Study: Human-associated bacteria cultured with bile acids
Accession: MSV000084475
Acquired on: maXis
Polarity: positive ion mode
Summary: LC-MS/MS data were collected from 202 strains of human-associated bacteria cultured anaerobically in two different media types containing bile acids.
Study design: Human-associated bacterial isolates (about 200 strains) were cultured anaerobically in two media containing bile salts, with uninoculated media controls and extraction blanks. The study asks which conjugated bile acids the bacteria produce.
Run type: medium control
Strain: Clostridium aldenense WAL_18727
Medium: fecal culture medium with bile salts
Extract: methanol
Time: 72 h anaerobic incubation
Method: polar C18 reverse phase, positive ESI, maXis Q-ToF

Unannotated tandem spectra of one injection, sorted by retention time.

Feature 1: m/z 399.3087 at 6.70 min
138.1132,69
184.0760,140
185.0753,80
187.1168,80
231.1776,60
262.8706,50
332.1929,60
343.2189,37
396.3202,48
397.2082,48
397.2547,48
399.3061,1000

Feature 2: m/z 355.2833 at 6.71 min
82.0675,52
90.9767,48
93.0678,37
101.0404,33
102.0468,61
103.0207,38
105.0397,47
106.0874,53
109.1014,42
113.0454,42
120.9910,34
125.0023,35
133.0982,55
137.0963,35
143.0077,51
147.1221,131
153.0925,58
154.9856,35
158.9698,53
184.0734,104
184.8919,40
190.0913,45
201.1023,46
209.1487,47
218.9155,39
221.1125,37
223.0938,40
275.0601,37
275.2123,40
297.9390,35
298.2594,39
299.2001,58
310.3431,41
312.3218,50
353.2656,41
355.2806,1000

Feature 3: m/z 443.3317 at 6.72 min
128.9520,139
171.0079,100
172.9191,74
187.9154,44
189.1633,96
192.1128,98
198.9683,89
223.0925,85
262.8722,48
302.8449,59
305.2020,59
311.2839,74
372.1562,52
441.2123,50
441.3517,43
443.3326,1000

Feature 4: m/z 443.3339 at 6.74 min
80.9476,100
90.9775,55
181.9773,80
184.8899,104
207.0242,71
241.0065,84
262.8646,90
282.8148,73
302.8642,90
344.2171,53
375.2375,51
383.2108,65
399.3163,94
441.2239,49
441.3138,53
443.3337,1000

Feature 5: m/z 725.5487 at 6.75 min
83.0902,143
86.1048,146
120.9888,111
128.9524,95
146.9799,161
165.0315,101
184.0747,1000
250.0274,90
253.2708,116
269.8705,116
316.1958,138
347.7856,98
387.7794,138
388.8645,164
392.2992,103
452.7828,132
453.1966,98
469.8700,90
486.2970,132
503.4760,95
520.7892,98
523.4793,111
536.4005,140
542.4880,873
543.5030,225
544.5026,146
545.5181,143
589.5567,98
642.3900,93
666.4814,270
667.4688,132
668.5089,254
711.5150,124
722.5812,138
723.1191,108
723.5189,98

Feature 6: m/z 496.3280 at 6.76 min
90.9781,307
97.1057,37
158.9647,1000
159.0739,39
184.8886,69
193.0852,45
216.9219,34
226.8786,53
226.9555,674
244.8878,32
255.1407,66
269.2534,56
269.9961,56
287.2638,63
291.1910,56
306.2026,69
312.8342,61
322.9164,69
349.0285,45
362.9263,53
369.1604,58
409.2169,35
433.3183,50
437.1857,63
453.2338,61
454.2352,56
496.3295,544

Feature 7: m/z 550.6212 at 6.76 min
127.0765,313
141.9696,552
177.0126,448
177.0386,433
184.8883,776
203.1453,970
211.0356,522
237.1142,507
264.2733,1000
271.2461,507
282.0409,328
287.0897,478
311.2284,627
344.8118,418
357.2277,507
411.1344,388
411.2148,642
415.2427,716
415.2749,492
438.2685,925
442.3074,642
484.2716,492
493.9996,597
529.4755,478
534.4930,448
536.4892,552

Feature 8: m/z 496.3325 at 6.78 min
90.9768,690
97.1025,105
158.9664,897
182.8981,80
217.1938,117
226.9530,1000
246.9689,100
259.0145,57
280.9353,107
311.3030,55
313.3290,88
321.1266,80
347.1808,75
375.1534,85
395.1720,75
428.1925,73
434.2641,65
435.1676,57
458.2795,93
465.2418,95
465.2906,102
477.3132,70
493.3608,60
493.4676,112
496.3333,842

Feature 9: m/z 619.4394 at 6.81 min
80.9536,49
81.0719,53
158.9532,48
171.9543,48
208.9686,63
211.1061,78
264.2582,49
289.9383,167
290.0118,61
291.9416,116
309.9474,48
310.9342,73
312.3302,57
327.9561,49
329.9794,66
331.9532,160
351.9596,143
352.8457,61
393.9731,126
413.9812,84
414.9625,122
415.9818,67
416.9606,93
431.1529,57
435.9717,51
455.9855,87
475.9918,116
477.9903,371
478.9767,81
495.9974,79
540.0060,1000
541.0356,65
541.1661,51
558.0170,255
602.0003,52
619.4404,608

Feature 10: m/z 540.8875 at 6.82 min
81.0713,33
90.9769,49
200.9546,428
226.8869,51
252.2699,99
256.2691,129
264.2690,1000
265.2721,222
280.2636,38
282.2833,105
311.2961,72
312.2981,31
485.1144,43

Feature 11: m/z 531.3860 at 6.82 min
90.9794,180
123.0409,75
143.1137,101
158.9643,170
174.9477,61
175.0362,61
177.0488,65
189.9777,71
190.9673,55
197.0738,99
200.9515,73
200.9763,91
216.1253,71
226.9502,55
256.9781,117
257.2664,67
262.8660,73
283.2607,156
294.2307,69
319.2298,83
328.9124,77
345.1925,93
347.7639,47
349.1772,81
370.1185,40
407.2179,105
517.1185,65
528.4934,107
528.5546,73
531.3826,1000

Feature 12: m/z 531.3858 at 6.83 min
86.0949,42
90.9771,101
91.9833,37
137.1336,37
153.0495,34
158.9669,93
163.0659,30
184.8846,33
190.0519,64
200.9577,29
226.9482,53
251.1799,33
255.2291,22
257.1130,38
273.1792,32
283.2666,120
284.2595,52
284.8405,23
292.2743,31
396.1941,29
465.2252,23
482.3690,26
526.7759,18
527.0657,25
531.3849,1000
